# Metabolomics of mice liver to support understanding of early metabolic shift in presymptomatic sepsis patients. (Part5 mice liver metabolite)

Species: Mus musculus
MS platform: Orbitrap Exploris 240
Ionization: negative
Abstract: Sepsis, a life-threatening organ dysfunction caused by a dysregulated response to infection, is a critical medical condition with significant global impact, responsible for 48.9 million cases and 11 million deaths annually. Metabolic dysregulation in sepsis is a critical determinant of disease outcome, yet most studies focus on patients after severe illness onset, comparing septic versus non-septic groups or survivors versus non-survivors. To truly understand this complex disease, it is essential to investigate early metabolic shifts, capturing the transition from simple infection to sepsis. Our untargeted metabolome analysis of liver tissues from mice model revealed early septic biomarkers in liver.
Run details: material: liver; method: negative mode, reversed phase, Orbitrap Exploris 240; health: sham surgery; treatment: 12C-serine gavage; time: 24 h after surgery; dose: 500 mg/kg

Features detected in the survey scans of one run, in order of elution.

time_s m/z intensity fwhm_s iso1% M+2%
242 134.865 3.3e5 17 - -
242 155.874 1.9e5 27 - -
243 136.863 1.2e5 17 - -
244 133.907 1.2e5 8 - -
244 237.930 4.3e4 126 - -
245 100.934 2.3e5 7 - -
246 230.843 4.4e4 7 - -
246 123.902 1.9e5 15 - -
246 223.902 1.6e5 79 - -
246 252.916 1.1e5 7 - -
246 91.912 9.6e4 92 - -
246 220.909 7.4e4 78 - -
247 511.793 1.7e5 56 - -
247 656.715 1.4e5 6 - -
247 465.787 1.3e5 92 - -
247 275.919 1.2e5 8 - -
248 163.941 2.8e5 119 - -
248 233.931 2.1e5 92 - -
248 101.941 1.8e5 93 - -
248 179.936 1.7e5 121 - -
248 133.907 1.4e5 5 - -
248 248.904 1.1e5 9 - -
248 146.931 6.3e4 13 - -
249 274.859 7.8e4 99 20 -
249 162.893 6.4e4 87 - -
249 203.889 4.5e4 9 - -
249 348.859 2.2e5 74 - -
249 304.869 2.2e5 60 14 -
249 596.882 1.5e5 6 - -
249 332.969 1.1e5 6 - -
249 158.908 1.0e5 9 - -
250 254.952 1.4e5 6 - -
250 256.948 7.4e4 6 - -
250 299.007 7.2e4 5 - -
250 166.051 6.0e4 12 - -
250 292.926 5.8e4 6 - -
250 106.944 4.6e4 8 - -
251 433.948 3.1e5 6 23 4
251 321.015 2.8e5 5 11 -
251 350.070 2.5e5 4 15 29
251 220.991 2.4e5 4 - -
251 445.188 2.2e5 3 22 -
251 358.103 2.0e5 4 17 -
251 143.935 1.8e5 34 - -
251 273.014 1.5e5 5 - -
251 266.978 1.3e5 6 - -
251 103.920 1.2e5 8 - -
251 287.987 1.1e5 6 - -
251 306.080 1.0e5 4 - -
251 681.971 9.9e4 4 36 -
251 559.181 9.3e4 3 - -
251 404.109 9.1e4 3 - -
251 852.300 8.2e4 3 43 -
251 608.121 7.9e4 4 28 -
251 377.089 7.7e4 4 - -
251 222.988 7.2e4 4 - -
251 87.925 7.2e4 6 - -
251 387.943 7.2e4 6 - -
251 523.032 7.1e4 4 - -
251 89.941 7.1e4 5 - -
251 373.076 6.2e4 4 - -
251 464.063 6.0e4 5 - -
251 396.076 5.5e4 4 - -
251 319.036 5.4e4 4 - -
251 363.107 5.2e4 4 - -
251 290.929 5.1e4 6 - -
251 257.957 5.0e4 4 - -
251 229.024 4.9e4 4 - -
251 519.038 4.6e4 3 - -
251 288.995 4.3e4 4 - -
251 265.989 3.2e5 4 - -
251 428.086 3.0e5 5 17 -
251 284.025 2.1e5 4 13 -
251 219.081 1.7e5 4 - -
251 403.087 1.2e5 3 - -
251 267.986 8.5e4 4 - -
251 421.948 8.3e4 6 - -
251 377.151 7.4e4 4 - -
251 255.960 7.0e4 5 - -
251 292.000 6.9e4 6 - -
251 370.161 5.4e4 4 - -
251 317.021 5.3e4 6 - -
251 333.976 4.6e4 5 - -
251 219.983 4.4e4 5 - -
251 130.087 4.4e4 5 - -
251 419.082 4.3e4 3 - -
251 314.114 4.3e4 3 - -
251 507.037 4.2e4 4 - -
252 102.949 3.2e5 17 - -
252 342.997 2.9e5 6 - -
252 389.003 1.6e5 6 - -
252 307.969 1.1e5 4 - -
252 317.998 9.8e4 4 15 -
252 392.945 8.9e4 6 - -
252 213.918 7.6e4 8 - -
252 597.883 5.0e4 6 33 -
252 538.876 4.2e4 7 - -
253 126.881 1.4e5 8 - -
253 128.878 1.0e5 8 - -
253 235.076 7.6e4 5 - -
253 343.946 6.2e4 4 - -
253 193.877 4.2e4 8 - -
253 160.893 4.7e4 27 - -
253 159.894 4.3e4 28 - -
254 362.042 9.6e4 3 - -
254 371.991 5.2e4 3 - -
254 363.960 4.6e4 3 - -
255 352.013 8.8e4 4 - -
255 341.984 8.1e4 4 - -
255 234.928 7.3e4 5 - -
255 361.963 7.2e4 3 - -
255 283.103 5.6e4 3 - -
255 343.981 4.9e4 3 - -
255 239.903 1.6e5 19 - -
256 229.874 2.0e5 11 - -
256 274.973 1.6e5 3 - -
256 130.051 1.1e5 4 - -
256 264.945 1.1e5 4 - -
256 257.914 8.6e4 18 - -
256 234.956 6.7e4 3 - -
256 279.954 6.7e4 3 - -
256 380.886 6.7e4 4 - -
256 300.921 4.6e4 3 - -
256 266.942 4.3e4 3 - -
256 310.950 4.3e4 4 - -
256 275.880 4.1e4 11 - -
257 248.904 1.1e5 11 - -
257 275.919 7.1e4 11 - -
257 378.098 6.5e4 3 - -
258 219.845 1.8e5 10 - -
258 221.842 1.1e5 10 - -
258 117.019 9.3e4 4 - -
259 163.847 1.5e5 7 - -
259 293.885 1.2e5 10 - -
259 257.819 5.9e4 10 - -
259 255.822 5.6e4 9 - -
259 240.872 5.1e4 12 - -
259 265.851 4.5e4 10 - -
259 210.879 4.3e4 9 - -
260 238.875 1.2e5 10 - -
260 265.890 7.2e4 10 - -
260 189.871 6.7e4 10 - -
260 242.887 5.3e4 6 23 33
260 195.811 5.0e4 7 - -
260 123.902 1.6e5 4 - -
260 161.850 1.5e5 7 - -
260 219.863 1.5e5 10 - -
260 209.834 1.3e5 7 - -
260 187.874 1.2e5 10 - -
260 303.913 1.1e5 11 - -
260 123.878 8.1e4 7 - -
260 213.873 7.6e4 11 - -
260 283.856 7.1e4 9 - -
260 656.715 7.0e4 6 39 -
260 352.854 6.1e4 12 - -
260 295.882 4.4e4 9 - -
260 230.843 4.4e4 6 - -
260 285.853 4.3e4 6 - -
261 180.900 1.9e5 7 - -
261 307.856 1.6e5 13 - -
261 326.830 9.0e4 6 - -
261 231.871 7.5e4 11 - -
261 453.786 6.4e4 7 - -
261 211.918 5.8e4 8 - -
261 228.846 5.6e4 7 - -
261 498.785 4.6e4 6 - -
261 482.791 4.5e4 7 28 70
262 143.884 5.0e4 9 - -
262 238.858 4.9e4 13 - -
262 496.790 4.7e4 7 - -
262 137.036 4.3e4 4 - -
263 362.042 1.8e5 4 13 -
263 341.984 1.3e5 4 - -
263 352.013 1.3e5 4 - -
263 343.981 9.5e4 4 - -
263 262.087 8.4e4 3 - -
263 244.130 7.7e4 4 - -
263 317.044 7.2e4 4 - -
263 319.045 5.9e4 3 - -
264 325.997 2.7e5 4 12 11
264 267.099 2.6e5 3 - -
264 483.928 1.7e5 3 - -
264 187.109 1.3e5 4 - -
264 315.968 1.3e5 3 - -
264 461.065 1.2e5 3 - -
264 370.994 1.0e5 4 - -
264 497.110 9.9e4 3 - -
264 314.960 9.0e4 4 - -
264 425.922 7.1e4 4 - -
264 334.005 5.6e4 3 - -
264 396.919 5.2e4 4 - -
264 280.999 5.1e4 3 - -
264 392.977 4.1e4 4 - -
265 360.966 5.5e4 4 - -
265 336.168 1.3e5 3 - -
266 197.902 2.7e5 5 - -
266 205.065 2.6e5 3 - -
266 100.934 1.8e5 12 - -
266 123.902 1.2e5 5 - -
266 219.863 1.0e5 5 - -
266 248.904 9.1e4 5 - -
266 223.902 9.0e4 5 - -
266 153.912 8.8e4 5 - -
266 303.913 8.3e4 5 - -
266 209.834 8.0e4 6 - -
266 293.885 7.3e4 5 - -
266 349.987 7.1e4 3 - -
266 148.879 6.0e4 5 - -
266 275.918 5.7e4 5 - -
266 252.916 5.5e4 5 - -
266 197.808 5.4e4 5 - -
266 189.870 5.2e4 5 - -
266 265.890 5.1e4 5 - -
266 167.928 4.6e4 5 - -
266 339.959 4.3e4 3 - -
266 329.930 4.2e4 2 - -
267 207.837 2.4e5 5 - -
267 205.840 2.3e5 5 - -
267 163.847 9.6e4 5 - -
267 231.099 9.2e4 3 - -
267 161.850 8.2e4 5 - -
267 238.875 8.2e4 5 - -
267 187.873 7.0e4 5 - -
267 129.867 6.8e4 5 - -
267 211.918 5.9e4 6 - -
267 92.920 5.7e4 5 - -
267 213.088 5.4e4 3 - -
267 195.811 4.8e4 6 - -
267 102.949 3.4e5 17 - -
267 160.842 3.2e5 6 - -
267 162.839 3.1e5 5 - -
267 155.874 2.1e5 6 - -
267 136.910 1.9e5 6 - -
267 170.871 1.6e5 5 - -
267 128.878 1.3e5 6 - -
267 172.868 1.2e5 6 - -
267 187.861 9.8e4 5 - -
267 164.836 9.6e4 5 - -
267 183.848 9.5e4 5 - -
267 364.003 8.3e4 3 - -
267 248.887 7.5e4 5 - -
267 238.858 7.3e4 5 - -
267 353.974 7.3e4 3 - -
267 185.845 7.0e4 4 - -
267 189.858 6.6e4 4 - -
267 182.897 6.6e4 6 - -
267 193.877 6.4e4 5 - -
267 343.946 6.2e4 3 - -
267 197.890 5.9e4 6 - -
267 153.900 5.9e4 4 - -
267 267.146 5.8e4 3 - -
267 138.907 5.4e4 13 - -
267 240.855 4.7e4 5 - -
267 207.919 4.4e4 8 - -
268 134.865 3.0e5 6 - -
268 219.845 1.6e5 4 - -
268 126.881 1.6e5 2 - -
268 157.872 1.3e5 5 - -
268 136.863 1.2e5 12 - -
268 283.104 1.1e5 3 - -
268 221.842 1.0e5 5 - -
268 361.963 9.9e4 3 - -
268 326.830 8.4e4 6 - -
268 371.120 8.0e4 2 - -
268 371.992 6.2e4 3 - -
268 170.833 6.0e4 12 - -
268 255.822 5.4e4 5 - -
268 168.836 5.0e4 11 - -
268 257.819 4.9e4 4 - -
268 210.884 4.9e4 11 - -
268 408.087 4.4e4 3 - -
269 258.182 4.5e4 3 - -
270 664.057 2.5e5 2 - -
270 633.127 2.2e5 3 24 -
270 232.931 1.9e5 3 20 -
270 260.125 1.7e5 3 - -
270 188.941 1.6e5 3 13 -
270 343.995 1.5e5 5 - -
270 111.009 1.1e5 3 - -
270 764.989 9.2e4 3 - -
270 229.937 9.0e4 3 - -
270 649.094 8.8e4 2 - -
270 157.931 8.3e4 3 - -
270 143.952 8.3e4 3 - -
270 185.947 8.0e4 3 - -
270 687.047 7.1e4 3 - -
270 299.919 6.8e4 4 - -
270 175.942 6.6e4 4 - -
270 711.071 6.0e4 2 - -
270 133.014 5.1e4 2 - -
270 189.940 4.9e4 3 - -
270 663.068 4.8e4 3 - -
270 141.936 4.2e4 4 - -
271 247.094 1.4e5 2 - -
271 103.040 1.2e5 5 - -
272 375.182 1.4e5 2 - -
272 439.107 1.0e5 3 - -
272 247.962 7.8e4 5 - -
272 237.934 7.6e4 7 - -
272 361.091 4.7e4 5 - -
272 227.905 4.6e4 3 - -
272 345.039 4.6e4 3 - -
273 313.959 2.1e5 3 - -
273 108.020 1.6e5 3 - -
273 521.284 1.1e5 3 - -
273 276.899 9.6e4 3 - -
273 250.951 8.5e4 3 - -
273 152.023 8.4e4 3 - -
273 414.284 7.9e4 2 - -
273 337.960 7.5e4 3 - -
273 248.904 7.2e4 4 - -
273 344.031 5.7e4 3 - -
273 279.954 5.5e4 2 - -
273 320.092 5.0e4 3 - -
273 133.906 5.0e4 3 - -
273 334.003 4.6e4 3 - -
274 217.866 3.1e5 4 - -
274 315.204 2.8e5 3 - -
274 296.956 2.5e5 3 - -
274 248.925 2.2e5 4 - -
274 197.902 1.9e5 4 - -
274 250.922 1.6e5 4 - -
274 286.928 1.1e5 3 - -
274 123.902 8.3e4 4 - -
274 223.902 6.1e4 4 - -
274 219.863 6.1e4 4 - -
274 364.981 5.4e4 3 - -
274 153.913 5.2e4 4 - -
274 275.919 4.3e4 3 - -
274 127.870 2.8e5 4 - -
274 395.205 2.4e5 3 - -
274 205.840 1.4e5 4 - -
275 308.125 3.1e5 2 - -
275 295.094 2.1e5 3 - -
275 366.029 8.5e4 2 - -
275 376.057 7.7e4 3 - -
276 281.114 2.8e5 3 - -
276 116.929 1.9e5 65 - -
276 365.932 1.4e5 3 - -
276 356.000 1.1e5 3 - -
276 357.997 8.8e4 3 - -
276 187.109 8.0e4 3 - -
276 102.949 2.9e5 3 - -
276 576.020 2.5e5 3 - -
276 407.052 2.0e5 3 20 -
276 111.020 1.8e5 2 - -
276 488.918 1.8e5 3 - -
276 371.921 1.6e5 3 - -
276 302.045 1.6e5 3 - -
276 162.982 1.6e5 9 - -
276 383.990 1.5e5 3 - -
276 331.036 1.4e5 3 - -
276 332.959 1.2e5 3 - -
276 390.933 1.1e5 3 23 46
276 385.989 8.7e4 3 - -
276 244.060 8.4e4 3 - -
276 375.961 8.1e4 3 - -
276 407.898 8.0e4 3 - -
276 455.972 7.9e4 3 - -
276 490.918 6.9e4 3 - -
276 311.050 6.6e4 2 - -
276 110.025 6.6e4 3 - -
276 203.082 6.5e4 3 - -
276 487.910 6.4e4 3 - -
276 410.974 6.3e4 3 - -
276 427.938 5.8e4 3 - -
276 211.109 5.4e4 23 - -
276 153.031 4.8e4 3 - -
276 110.976 4.1e4 4 - -
277 136.863 1.4e5 27 - -
277 445.943 6.5e4 4 - -
277 400.962 5.2e4 4 - -
277 437.967 5.2e4 3 - -
278 103.040 1.4e5 4 - -
278 275.089 1.1e5 3 - -
278 279.995 4.5e4 3 - -
279 276.102 1.3e5 3 - -
279 336.168 7.8e4 3 - -
279 345.039 6.0e4 2 - -
280 336.060 3.0e5 2 - -
280 440.038 6.1e4 3 - -
280 102.949 3.3e5 9 - -
280 403.068 2.5e5 3 - -
280 393.040 1.9e5 3 - -
280 358.071 1.3e5 3 - -
280 493.242 9.6e4 3 - -
280 360.071 8.3e4 2 - -
280 385.008 8.1e4 3 - -
281 170.871 2.2e5 24 - -
281 92.920 5.4e4 14 - -
281 207.919 4.8e4 15 - -
282 245.060 6.9e4 3 - -
282 332.147 4.9e4 3 - -
282 263.071 4.6e4 3 - -
282 580.274 1.5e5 3 29 -
282 133.907 6.2e4 9 - -
282 275.880 4.9e4 25 - -
282 227.905 4.6e4 8 - -
283 155.874 3.2e5 16 - -
283 229.874 2.6e5 25 - -
